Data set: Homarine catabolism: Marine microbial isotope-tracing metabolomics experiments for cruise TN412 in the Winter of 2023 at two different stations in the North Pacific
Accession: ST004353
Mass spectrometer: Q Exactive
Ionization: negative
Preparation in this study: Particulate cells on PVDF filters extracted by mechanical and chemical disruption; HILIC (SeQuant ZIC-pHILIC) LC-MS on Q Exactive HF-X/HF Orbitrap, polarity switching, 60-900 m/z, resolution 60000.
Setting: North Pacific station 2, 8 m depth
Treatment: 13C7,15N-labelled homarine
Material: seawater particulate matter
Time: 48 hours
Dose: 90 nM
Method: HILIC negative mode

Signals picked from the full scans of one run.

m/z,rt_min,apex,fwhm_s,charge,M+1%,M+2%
131.045,23.83,5.0e4,19,-,-,-
202.062,23.83,4.7e4,19,-,-,-
216.053,23.83,4.4e4,15,-,-,-
164.939,23.84,7.2e4,73,-,-,-
61.027,23.84,6.8e4,28,-,-,-
185.083,23.84,5.1e4,16,-,-,-
255.233,23.84,4.0e4,8,-,-,-
61.017,23.86,2.3e5,13,-,-,-
96.969,23.86,1.4e5,66,-,-,-
124.039,23.86,1.2e5,64,-,-,-
97.011,23.86,5.0e4,23,-,-,-
125.054,23.86,3.9e4,14,-,-,-
124.027,23.86,3.9e4,9,-,-,-
162.959,23.88,9.7e4,5,-,-,-
80.013,23.88,7.5e4,18,-,-,-
128.045,23.88,6.4e4,24,-,-,-
146.054,23.88,6.2e4,12,-,-,-
103.029,23.88,5.7e4,36,-,-,-
109.023,23.88,5.3e4,42,-,-,-
108.008,23.88,4.7e4,23,-,-,-
133.040,23.89,3.3e5,41,-,-,-
174.067,23.89,1.1e5,37,-,-,-
171.138,23.89,7.8e4,36,-,-,-
186.051,23.89,6.6e4,8,-,-,-
184.072,23.89,5.7e4,33,-,-,-
148.014,23.89,5.7e4,16,-,-,-
230.105,23.89,4.6e4,4,-,-,-
204.077,23.89,4.2e4,12,-,-,-
124.014,23.91,1.2e5,32,-,-,-
124.003,23.91,6.4e4,21,-,-,-
176.065,23.91,5.3e4,37,-,-,-
192.972,23.91,4.0e4,8,-,-,-
161.035,23.92,4.5e4,17,-,-,-
248.079,23.95,5.6e4,43,-,-,-
152.034,23.95,4.5e4,7,-,-,-
117.019,23.97,1.1e5,11,-,-,-
84.021,23.97,5.8e4,30,-,-,-
260.079,23.97,5.2e4,5,-,-,-
153.049,23.97,4.9e4,14,-,-,-
164.065,23.97,4.8e4,49,-,-,-
137.071,23.97,4.6e4,14,-,-,-
110.037,23.97,4.0e4,8,-,-,-
135.067,23.98,7.5e4,22,-,-,-
66.034,24.00,4.5e4,8,-,-,-
169.025,24.02,7.2e4,23,-,-,-
235.083,24.02,5.4e4,49,-,-,-
82.048,24.02,5.4e4,6,-,-,-
82.016,24.02,4.8e4,41,-,-,-
138.913,24.02,4.7e4,15,-,-,-
203.093,24.03,6.6e4,49,-,-,-
63.999,24.03,6.4e4,13,-,-,-
162.078,24.03,5.5e4,46,-,-,-
119.048,24.03,4.9e4,31,-,-,-
146.024,24.03,4.1e4,9,-,-,-
169.051,24.05,7.0e4,29,-,-,-
159.040,24.05,7.0e4,35,-,-,-
131.024,24.05,4.7e4,8,-,-,-
314.882,24.06,4.2e4,11,-,-,-
188.046,24.08,6.9e4,37,-,-,-
98.043,24.08,5.8e4,37,-,-,-
106.016,24.09,7.7e4,9,-,-,-
253.903,24.09,6.5e4,16,-,-,-
338.896,24.09,4.1e4,8,-,-,-
94.029,24.11,4.1e5,32,-,-,-
117.020,24.11,1.1e5,7,-,-,-
192.077,24.11,9.7e4,39,-,-,-
80.013,24.11,7.9e4,18,-,-,-
157.025,24.11,4.3e4,19,-,-,-
167.065,24.11,4.1e4,11,-,-,-
94.992,24.13,3.0e5,122,-,-,-
61.001,24.13,2.7e5,11,-,-,-
197.067,24.13,5.8e4,9,-,-,-
124.027,24.13,3.9e4,7,-,-,-
256.891,24.14,5.5e4,13,-,-,-
151.070,24.14,5.0e4,29,-,-,-
61.998,24.16,1.2e5,36,-,-,-
131.045,24.16,5.8e4,12,-,-,-
214.933,24.17,6.5e4,33,-,-,-
149.962,24.17,5.4e4,15,-,-,-
61.004,24.17,4.7e4,10,-,-,-
210.052,24.17,4.1e4,19,-,-,-
121.059,24.19,4.7e4,16,-,-,-
203.929,24.19,4.7e4,21,-,-,-
145.025,24.19,4.6e4,8,-,-,-
129.066,24.19,4.4e4,8,-,-,-
204.041,24.19,4.0e4,7,-,-,-
168.077,24.23,9.1e4,69,-,-,-
184.062,24.23,5.7e4,30,-,-,-
137.046,24.25,2.1e5,49,-,-,-
120.027,24.25,6.1e4,45,-,-,-
219.052,24.25,4.8e4,57,-,-,-
272.924,24.25,4.5e4,6,-,-,-
215.009,24.26,4.6e4,20,-,-,-
231.088,24.26,4.5e4,23,-,-,-
198.956,24.26,4.0e4,8,-,-,-
89.023,24.28,1.2e5,52,-,-,-
191.093,24.28,7.3e4,27,-,-,-
238.949,24.28,6.4e4,27,-,-,-
87.027,24.28,6.0e4,51,-,-,-
142.014,24.28,5.7e4,30,-,-,-
132.029,24.28,5.5e4,45,-,-,-
151.033,24.28,4.1e4,5,-,-,-
215.068,24.28,4.1e4,13,-,-,-
113.023,24.28,4.0e4,18,-,-,-
117.020,24.29,1.3e5,13,-,-,-
209.068,24.29,1.0e5,47,-,-,-
117.045,24.29,9.1e4,59,-,-,-
174.041,24.29,7.6e4,23,-,-,-
167.057,24.31,1.1e5,21,-,-,-
144.029,24.31,8.2e4,13,-,-,-
122.071,24.31,6.4e4,12,-,-,-
246.100,24.31,5.3e4,49,-,-,-
124.027,24.31,4.6e4,6,-,-,-
97.011,24.32,6.5e4,20,-,-,-
118.013,24.32,5.7e4,13,-,-,-
236.079,24.32,4.4e4,20,-,-,-
126.019,24.34,1.7e5,45,-,-,-
106.016,24.34,8.1e4,14,-,-,-
81.008,24.34,7.2e4,32,-,-,-
153.049,24.34,7.1e4,21,-,-,-
80.000,24.34,7.1e4,29,-,-,-
156.056,24.34,6.2e4,19,-,-,-
256.911,24.34,6.1e4,20,-,-,-
136.039,24.34,5.7e4,40,-,-,-
244.904,24.34,4.9e4,6,-,-,-
100.003,24.36,4.1e5,46,-,-,-
72.008,24.36,3.8e5,48,-,-,-
76.003,24.36,3.3e5,42,-,-,-
127.014,24.36,2.1e5,42,-,-,-
130.014,24.36,9.9e4,38,-,-,-
165.077,24.36,8.8e4,35,-,-,-
77.013,24.36,8.6e4,40,-,-,-
205.159,24.36,6.3e4,14,-,-,-
108.008,24.36,6.1e4,18,-,-,-
107.037,24.36,6.0e4,45,-,-,-
208.072,24.36,6.0e4,41,-,-,-
186.067,24.36,4.9e4,9,-,-,-
176.082,24.36,4.9e4,8,-,-,-
193.036,24.36,4.3e4,8,-,-,-
185.056,24.36,4.0e4,22,-,-,-
84.008,24.37,4.3e5,27,-,-,-
154.061,24.37,2.3e5,52,-,-,-
205.073,24.37,2.1e5,76,-,-,-
139.014,24.37,1.9e5,51,-,-,-
140.034,24.37,9.0e4,57,-,-,-
108.044,24.37,8.7e4,57,-,-,-
159.040,24.37,6.2e4,21,-,-,-
260.079,24.37,5.5e4,9,-,-,-
128.009,24.37,5.2e4,21,-,-,-
119.048,24.37,4.2e4,7,-,-,-
141.049,24.37,4.2e4,21,-,-,-
378.874,24.39,6.9e4,7,-,-,-
223.083,24.39,6.4e4,57,-,-,-
220.084,24.39,6.2e4,59,-,-,-
448.844,24.40,9.2e4,5,-,-,-
247.912,24.40,8.5e4,9,-,-,-
292.906,24.40,8.0e4,9,-,-,-
362.876,24.42,4.7e4,5,-,-,-
255.233,24.42,4.4e4,9,-,-,-
118.040,24.43,4.0e5,5,-,-,-
132.029,24.43,5.1e4,9,-,-,-
68.024,24.43,4.1e4,9,-,-,-
103.014,24.45,5.3e4,12,-,-,-
158.046,24.45,5.3e4,13,-,-,-
61.017,24.47,2.0e5,8,-,-,-
117.019,24.47,9.7e4,8,-,-,-
353.877,24.47,5.3e4,8,-,-,-
450.842,24.48,9.0e4,5,-,-,-
119.035,24.48,7.4e4,40,-,-,-
151.025,24.48,6.5e4,20,-,-,-
406.859,24.48,5.2e4,7,-,-,-
184.036,24.48,4.6e4,4,-,-,-
345.888,24.48,4.5e4,13,-,-,-
537.821,24.48,4.4e4,5,-,-,-
63.999,24.51,6.3e4,5,-,-,-
183.052,24.51,5.4e4,45,-,-,-
215.057,24.51,4.6e4,17,-,-,-
216.089,24.53,1.2e5,13,-,-,-
84.044,24.53,9.5e4,38,-,-,-
125.071,24.53,7.9e4,17,-,-,-
142.025,24.53,7.4e4,19,-,-,-
103.003,24.53,6.9e4,39,-,-,-
126.066,24.53,6.5e4,21,-,-,-
107.011,24.53,4.7e4,16,-,-,-
110.024,24.54,3.9e5,58,-,-,-
108.056,24.54,1.6e5,72,-,-,-
214.081,24.54,1.1e5,7,-,-,-
96.044,24.54,8.9e4,22,-,-,-
147.019,24.54,7.4e4,5,-,-,-
114.985,24.54,6.5e4,12,-,-,-
117.019,24.56,1.2e5,5,-,-,-
163.051,24.56,1.1e5,41,-,-,-
182.955,24.56,1.0e5,8,-,-,-
121.003,24.56,9.8e4,31,-,-,-
147.055,24.56,9.0e4,15,-,-,-
184.007,24.56,8.4e4,34,-,-,-
61.988,24.56,7.6e4,16,-,-,-
197.068,24.56,5.7e4,14,-,-,-
181.061,24.56,5.4e4,17,-,-,-
174.078,24.56,5.4e4,34,-,-,-
68.997,24.56,4.3e4,8,-,-,-
93.033,24.57,3.3e5,94,-,-,-
196.072,24.57,8.6e4,6,-,-,-
100.998,24.57,6.8e4,7,-,-,-
165.066,24.57,5.2e4,45,-,-,-
202.073,24.59,1.9e5,90,-,-,-
189.041,24.59,1.3e5,17,-,-,-
164.082,24.59,9.5e4,20,-,-,-
61.036,24.59,8.5e4,9,-,-,-
138.038,24.59,7.3e4,38,-,-,-
157.061,24.59,7.0e4,25,-,-,-
100.003,24.61,4.3e5,20,-,-,-
262.908,24.61,4.1e5,16,-,-,-
61.017,24.61,3.0e5,8,-,-,-
123.030,24.61,1.4e5,63,-,-,-
207.088,24.61,1.0e5,10,-,-,-
283.906,24.62,1.6e5,8,-,-,-
196.935,24.62,1.4e5,12,-,-,-
138.019,24.62,1.0e5,11,-,-,-
112.014,24.62,8.2e4,41,-,-,-
169.061,24.62,8.1e4,27,-,-,-
129.055,24.62,7.7e4,9,-,-,-
104.034,24.62,7.1e4,19,-,-,-
124.003,24.62,6.3e4,39,-,-,-
135.019,24.64,3.3e5,71,-,-,-
328.879,24.64,3.2e5,21,-,-,-
92.049,24.64,1.3e5,55,-,-,-
122.043,24.64,1.0e5,23,-,-,-
133.059,24.64,9.3e4,29,-,-,-
200.057,24.64,8.1e4,35,-,-,-
184.062,24.64,6.0e4,7,-,-,-
147.030,24.65,1.7e5,76,-,-,-
203.057,24.65,1.7e5,28,-,-,-
221.068,24.65,1.4e5,18,-,-,-
92.013,24.65,1.3e5,22,-,-,-
180.077,24.65,1.3e5,16,-,-,-
142.040,24.65,9.5e4,9,-,-,-
185.046,24.65,8.0e4,33,-,-,-
312.903,24.67,2.9e5,19,-,-,-
286.923,24.67,2.6e5,18,-,-,-
434.844,24.67,2.1e5,13,-,-,-
176.057,24.67,1.7e5,7,-,-,-
78.918,24.67,1.0e5,36,-,-,-
115.075,24.68,3.2e5,405,-,-,-
394.851,24.68,2.7e5,19,-,-,-
258.909,24.68,1.5e5,9,-,-,-
153.066,24.68,1.3e5,5,-,-,-
61.988,24.68,1.1e5,9,-,-,-
115.014,24.70,3.2e5,20,-,-,-
126.019,24.70,2.5e5,30,-,-,-
124.014,24.70,2.4e5,14,-,-,-
127.014,24.70,2.2e5,28,-,-,-
71.013,24.70,1.9e5,7,-,-,-
158.035,24.70,1.9e5,32,-,-,-
115.050,24.70,1.8e5,59,-,-,-
123.038,24.70,1.7e5,19,-,-,-
99.027,24.70,1.6e5,20,-,-,-
115.039,24.70,1.4e5,49,-,-,-
121.003,24.70,1.1e5,7,-,-,-
149.054,24.70,1.1e5,67,-,-,-
337.889,24.70,1.0e5,8,-,-,-
226.876,24.70,8.5e4,9,-,-,-
128.034,24.72,2.3e5,45,-,-,-
410.368,24.72,2.3e5,5,-,-,-
121.029,24.72,1.8e5,77,-,-,-
116.034,24.72,1.8e5,46,-,-,-
201.078,24.72,1.4e5,28,-,-,-
154.025,24.72,1.4e5,17,-,-,-
442.852,24.73,2.7e5,10,-,-,-
352.895,24.73,2.5e5,23,-,-,-
621.793,24.73,2.0e5,8,-,-,-
87.044,24.73,2.0e5,92,-,-,-
524.830,24.73,2.0e5,7,-,-,-
101.023,24.73,1.8e5,48,-,-,-
194.057,24.73,1.4e5,64,-,-,-
213.074,24.73,1.4e5,8,-,-,-
122.024,24.73,1.3e5,49,-,-,-
207.052,24.73,1.2e5,7,-,-,-
378.874,24.75,1.7e5,13,-,-,-
170.056,24.75,1.6e5,35,-,-,-
188.057,24.75,1.5e5,15,-,-,-
85.028,24.75,1.5e5,28,-,-,-
357.386,24.75,1.4e5,8,-,-,-
107.037,24.75,1.3e5,14,-,-,-
410.867,24.76,1.8e5,15,-,-,-
123.988,24.76,1.2e5,8,-,-,-
87.008,24.78,2.9e5,68,-,-,-
82.974,24.78,1.6e5,12,-,-,-
163.050,24.78,1.4e5,5,-,-,-
84.989,24.79,3.2e5,13,-,-,-
92.032,24.79,2.5e5,18,-,-,-
89.023,24.79,1.7e5,7,-,-,-
190.062,24.79,1.4e5,50,-,-,-
683.774,24.81,3.3e5,5,-,-,-
61.115,24.82,2.5e5,19,-,-,-
96.019,24.84,2.4e5,11,-,-,-
143.107,24.84,2.1e5,80,-,-,-
293.920,24.84,1.7e5,8,-,-,-
270.943,24.84,1.5e5,12,-,-,-
132.019,24.85,2.0e5,39,-,-,-
96.056,24.85,2.0e5,7,-,-,-
109.003,24.85,1.9e5,27,-,-,-
390.870,24.85,1.7e5,8,-,-,-
143.045,24.87,2.7e5,44,-,-,-
123.030,24.87,1.6e5,10,-,-,-
115.050,24.87,1.3e5,6,-,-,-
283.912,24.88,2.8e5,6,-,-,-
87.019,24.88,2.2e5,54,-,-,-
151.062,24.88,2.1e5,26,-,-,-
138.066,24.90,3.3e5,84,-,-,-
450.842,24.90,3.3e5,16,-,-,-
758.784,24.90,2.2e5,6,-,-,-
81.990,24.90,2.2e5,7,-,-,-
243.919,24.91,2.4e5,15,-,-,-
73.028,24.91,2.1e5,23,-,-,-
123.985,24.91,1.4e5,9,-,-,-
485.854,24.93,2.3e5,6,-,-,-
